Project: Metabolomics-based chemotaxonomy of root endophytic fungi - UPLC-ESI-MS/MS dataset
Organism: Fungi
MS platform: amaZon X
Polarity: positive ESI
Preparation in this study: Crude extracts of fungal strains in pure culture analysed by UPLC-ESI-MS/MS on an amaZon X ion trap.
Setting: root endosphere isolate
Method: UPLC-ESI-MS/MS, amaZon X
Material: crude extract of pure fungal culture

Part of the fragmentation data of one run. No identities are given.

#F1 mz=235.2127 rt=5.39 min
105.115 ... 16
135.176 ... 27
158.022 ... 32
159.147 ... 64
171.053 ... 37
175.021 ... 19
180.022 ... 24
189.129 ... 32
191.047 ... 100
193.021 ... 45
205.084 ... 83
207.022 ... 84
207.256 ... 26
214.836 ... 22
215.096 ... 45
216.994 ... 47
220.066 ... 93
232.960 ... 25

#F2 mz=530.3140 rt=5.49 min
442.077 ... 66
443.140 ... 31
450.006 ... 60
450.968 ... 25
468.074 ... 100
469.009 ... 41
485.940 ... 45
486.978 ... 30
487.762 ... 27
489.219 ... 22
494.067 ... 19
505.077 ... 16
512.001 ... 23
518.885 ... 24
519.238 ... 32
519.529 ... 49
519.818 ... 25
520.581 ... 20

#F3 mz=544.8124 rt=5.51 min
278.997 ... 10
289.040 ... 100
455.006 ... 15
456.036 ... 63
457.036 ... 17
465.993 ... 97
466.960 ... 27
482.054 ... 10
500.195 ... 18
510.054 ... 10
516.221 ... 11
516.760 ... 11
521.673 ... 10
523.304 ... 10
525.097 ... 11
526.022 ... 24
527.082 ... 28
528.095 ... 20

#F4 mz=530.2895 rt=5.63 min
205.001 ... 23
345.063 ... 26
361.994 ... 23
400.948 ... 19
403.171 ... 18
404.064 ... 18
406.278 ... 25
450.035 ... 21
466.994 ... 18
468.258 ... 18
476.209 ... 20
497.320 ... 21
500.129 ... 18
511.157 ... 100
512.138 ... 59
513.169 ... 53
514.218 ... 31
520.243 ... 19

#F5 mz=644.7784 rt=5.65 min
333.076 ... 5
334.065 ... 100
335.140 ... 10

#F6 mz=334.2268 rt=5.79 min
176.087 ... 22
185.959 ... 22
215.024 ... 30
218.997 ... 24
246.016 ... 76
255.031 ... 22
259.030 ... 24
285.041 ... 100
286.061 ... 55
287.098 ... 38
288.083 ... 25
297.083 ... 30
302.929 ... 42
305.106 ... 25
315.331 ... 26
316.113 ... 45
317.803 ... 24
331.992 ... 30

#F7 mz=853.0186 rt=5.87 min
398.324 ... 20
399.234 ... 4
706.400 ... 100
707.396 ... 47
708.412 ... 9

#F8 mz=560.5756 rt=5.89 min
159.075 ... 5
161.022 ... 4
209.022 ... 4
217.022 ... 6
366.190 ... 4
380.391 ... 15
381.094 ... 7
398.295 ... 100
399.326 ... 21
400.297 ... 12
414.078 ... 4
492.298 ... 5
541.962 ... 6
543.220 ... 5

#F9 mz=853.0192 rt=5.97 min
398.307 ... 22
399.340 ... 5
583.071 ... 17
584.106 ... 4
706.404 ... 100
707.386 ... 46
708.393 ... 7

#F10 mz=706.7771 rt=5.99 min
380.341 ... 7
398.324 ... 61
399.311 ... 17
560.358 ... 100
561.370 ... 29
562.349 ... 9

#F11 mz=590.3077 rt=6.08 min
466.072 ... 6
488.070 ... 5
510.072 ... 52
511.075 ... 20
528.052 ... 38
529.061 ... 16
554.024 ... 46
555.036 ... 23
555.999 ... 5
572.012 ... 100
572.993 ... 42
573.986 ... 10

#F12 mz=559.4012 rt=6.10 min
291.028 ... 100
292.030 ... 13
437.114 ... 12
455.085 ... 5
481.056 ... 7
499.101 ... 6
501.144 ... 5
525.063 ... 6
540.013 ... 5
543.060 ... 24

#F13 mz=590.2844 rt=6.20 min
466.050 ... 6
488.074 ... 5
510.074 ... 48
511.066 ... 15
528.053 ... 36
529.066 ... 14
554.006 ... 43
555.017 ... 16
556.051 ... 8
572.018 ... 100
572.986 ... 29
573.991 ... 4

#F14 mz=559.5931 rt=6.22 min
291.030 ... 100
292.018 ... 9
437.117 ... 11
455.167 ... 13
456.053 ... 7
458.106 ... 6
481.081 ... 8
486.038 ... 8
496.031 ... 5
498.041 ... 9
499.078 ... 10
501.137 ... 5
517.029 ... 6
525.100 ... 12
540.118 ... 45
541.108 ... 20
541.924 ... 4
543.073 ... 29

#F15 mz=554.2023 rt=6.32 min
233.039 ... 26
458.979 ... 10
474.960 ... 11
477.010 ... 12
493.044 ... 23
502.931 ... 45
503.965 ... 11
508.098 ... 19
518.011 ... 15
518.948 ... 11
521.004 ... 100
521.974 ... 29
535.045 ... 18
535.994 ... 44
537.015 ... 92
538.010 ... 26
539.008 ... 25
540.026 ... 23

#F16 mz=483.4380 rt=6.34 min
176.967 ... 5
233.026 ... 62
233.989 ... 9
235.030 ... 8
245.044 ... 11
421.133 ... 7
439.182 ... 6
465.093 ... 100
466.100 ... 33

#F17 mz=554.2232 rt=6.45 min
257.094 ... 27
319.088 ... 18
320.132 ... 20
321.170 ... 25
426.998 ... 18
428.024 ... 17
442.140 ... 43
494.078 ... 24
502.982 ... 20
509.103 ... 25
510.112 ... 18
511.044 ... 23
521.013 ... 43
535.011 ... 23
536.010 ... 51
537.095 ... 100
538.025 ... 33
539.030 ... 19

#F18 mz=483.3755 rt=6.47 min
233.005 ... 19
249.117 ... 20
364.070 ... 17
368.093 ... 13
394.129 ... 14
417.152 ... 47
418.085 ... 20
423.068 ... 14
424.171 ... 13
441.129 ... 20
446.000 ... 13
447.185 ... 27
463.997 ... 22
464.227 ... 38
465.209 ... 100
466.155 ... 33
467.261 ... 38
473.923 ... 16

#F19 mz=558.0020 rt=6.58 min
479.029 ... 10
481.096 ... 29
482.051 ... 12
494.087 ... 19
495.107 ... 13
496.069 ... 66
497.108 ... 20
510.024 ... 29
511.046 ... 13
512.067 ... 15
513.059 ... 31
513.938 ... 13
521.997 ... 22
528.051 ... 25
538.059 ... 18
539.083 ... 22
540.023 ... 100
541.065 ... 33

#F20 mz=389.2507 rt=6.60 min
185.044 ... 13
201.916 ... 10
226.053 ... 7
257.003 ... 100
258.019 ... 8
261.013 ... 8
274.981 ... 9
277.074 ... 11
300.866 ... 10
329.011 ... 8
344.235 ... 9
345.176 ... 15
348.120 ... 27
368.141 ... 8
370.186 ... 30
371.116 ... 60
372.125 ... 11
387.241 ... 7

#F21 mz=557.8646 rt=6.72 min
479.056 ... 32
480.105 ... 17
481.108 ... 9
491.993 ... 8
494.056 ... 45
495.106 ... 23
496.099 ... 11
508.003 ... 28
509.080 ... 9
510.049 ... 9
513.028 ... 8
520.028 ... 12
526.053 ... 14
538.043 ... 100
539.051 ... 47
540.020 ... 32
541.068 ... 12
556.098 ... 18

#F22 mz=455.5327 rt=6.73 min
229.080 ... 32
263.130 ... 19
279.111 ... 30
305.119 ... 18
333.151 ... 17
337.185 ... 40
361.195 ... 39
379.201 ... 52
380.182 ... 17
401.249 ... 15
403.239 ... 20
419.202 ... 100
420.214 ... 33
421.252 ... 19
436.245 ... 14
437.206 ... 87
438.174 ... 27
439.256 ... 41

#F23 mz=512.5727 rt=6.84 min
387.189 ... 59
393.238 ... 16
403.171 ... 28
405.169 ... 13
411.211 ... 73
423.223 ... 85
424.194 ... 17
435.199 ... 22
453.243 ... 23
465.204 ... 92
466.241 ... 32
475.243 ... 13
483.196 ... 51
484.150 ... 16
493.156 ... 100
494.227 ... 24
495.204 ... 76
496.189 ... 26

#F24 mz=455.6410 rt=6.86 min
221.076 ... 36
223.159 ... 21
245.153 ... 23
263.090 ... 60
265.090 ... 26
279.110 ... 22
285.154 ... 18
333.104 ... 28
343.146 ... 18
367.208 ... 20
385.216 ... 65
403.251 ... 80
419.211 ... 54
420.209 ... 19
421.245 ... 22
436.241 ... 33
437.177 ... 100
439.207 ... 22

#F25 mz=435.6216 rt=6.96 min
179.148 ... 50
277.153 ... 17
295.118 ... 34
323.166 ... 14
331.111 ... 28
345.263 ... 15
347.177 ... 20
363.244 ... 52
364.206 ... 18
377.178 ... 25
381.168 ... 24
389.222 ... 23
399.176 ... 27
402.206 ... 16
407.212 ... 37
417.221 ... 100
418.194 ... 16
419.238 ... 16

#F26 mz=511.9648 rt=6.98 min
317.075 ... 12
387.190 ... 73
388.183 ... 9
423.249 ... 6
443.114 ... 8
449.193 ... 8
453.149 ... 5
465.163 ... 11
466.050 ... 16
467.128 ... 22
468.103 ... 6
469.092 ... 11
475.111 ... 5
483.226 ... 16
493.182 ... 100
494.204 ... 31
495.201 ... 24
496.104 ... 5

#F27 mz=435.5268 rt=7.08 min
179.151 ... 10
263.091 ... 5
275.034 ... 5
277.100 ... 10
279.127 ... 10
295.077 ... 16
331.136 ... 7
361.115 ... 5
363.168 ... 14
364.209 ... 6
375.068 ... 5
389.236 ... 13
399.201 ... 9
407.273 ... 14
416.129 ... 8
417.189 ... 100
418.175 ... 29
419.152 ... 6

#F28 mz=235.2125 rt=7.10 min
131.082 ... 9
132.990 ... 9
159.016 ... 27
163.110 ... 26
164.798 ... 10
173.005 ... 27
175.022 ... 9
176.046 ... 19
176.989 ... 19
185.116 ... 13
189.082 ... 47
191.074 ... 85
191.967 ... 21
199.178 ... 14
204.935 ... 15
207.026 ... 100
216.065 ... 18
220.028 ... 68

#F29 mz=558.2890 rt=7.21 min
467.243 ... 25
470.082 ... 100
471.089 ... 48
496.075 ... 43
497.108 ... 23
512.141 ... 21
513.060 ... 30
514.025 ... 34
514.967 ... 31
516.109 ... 44
518.205 ... 25
522.320 ... 23
523.099 ... 20
527.267 ... 21
539.168 ... 46
540.183 ... 30
541.200 ... 28
556.228 ... 43

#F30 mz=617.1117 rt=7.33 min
290.086 ... 7
320.109 ... 100
321.086 ... 17
446.063 ... 5
488.960 ... 4
531.255 ... 8
553.917 ... 6
570.085 ... 4
581.014 ... 6
586.474 ... 4
597.164 ... 7
598.236 ... 12
599.133 ... 11
599.891 ... 6
600.240 ... 13
600.990 ... 7
606.401 ... 5
